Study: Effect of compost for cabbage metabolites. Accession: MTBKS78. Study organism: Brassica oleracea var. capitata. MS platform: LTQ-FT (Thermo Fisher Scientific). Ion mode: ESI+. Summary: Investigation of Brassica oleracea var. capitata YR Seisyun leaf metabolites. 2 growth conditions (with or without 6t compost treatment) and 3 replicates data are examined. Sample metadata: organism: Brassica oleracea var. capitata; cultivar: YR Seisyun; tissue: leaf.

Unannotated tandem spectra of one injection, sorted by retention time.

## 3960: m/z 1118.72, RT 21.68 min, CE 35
# +++ (over 20%)
610.25	956.36	974.79	1056.03	1064.61	1082.25	1100.39
# ++ (5 to 20%)
609.45	854.02	1058.89

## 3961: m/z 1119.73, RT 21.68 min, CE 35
# +++ (over 20%)
628.02	712.49	816.37	895.46	939.66	956.99	978.78	1008.80	1089.98

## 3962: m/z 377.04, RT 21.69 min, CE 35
# +++ (over 20%)
307.93	309.00

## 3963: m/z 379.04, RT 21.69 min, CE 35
# +++ (over 20%)
309.98	310.97

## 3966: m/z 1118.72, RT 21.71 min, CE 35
# +++ (over 20%)
664.84	894.07	919.76	987.39
# ++ (5 to 20%)
371.23	909.87

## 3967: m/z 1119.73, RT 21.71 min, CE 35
# +++ (over 20%)
590.96	606.68	624.80	642.41	748.14	914.33	1006.55	1019.44	1076.92	1083.49	1087.71	1101.26
# ++ (5 to 20%)
822.96	1008.76

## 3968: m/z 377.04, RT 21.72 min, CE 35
# +++ (over 20%)
307.98	308.98

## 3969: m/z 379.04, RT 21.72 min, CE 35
# +++ (over 20%)
309.95	310.94

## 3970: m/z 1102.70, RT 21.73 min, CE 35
# +++ (over 20%)
485.24	486.26	647.26	648.29	665.28	666.35	1044.42	1084.67
# ++ (5 to 20%)
504.23	607.31	892.42	971.61	1043.42	1083.79

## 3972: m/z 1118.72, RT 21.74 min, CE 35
# +++ (over 20%)
614.87	884.55	893.23	1014.36	1031.23	1092.42

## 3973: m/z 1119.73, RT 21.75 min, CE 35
# +++ (over 20%)
762.02	794.24	964.26	1009.54	1091.44

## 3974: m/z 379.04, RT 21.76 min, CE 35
# +++ (over 20%)
309.99	310.97
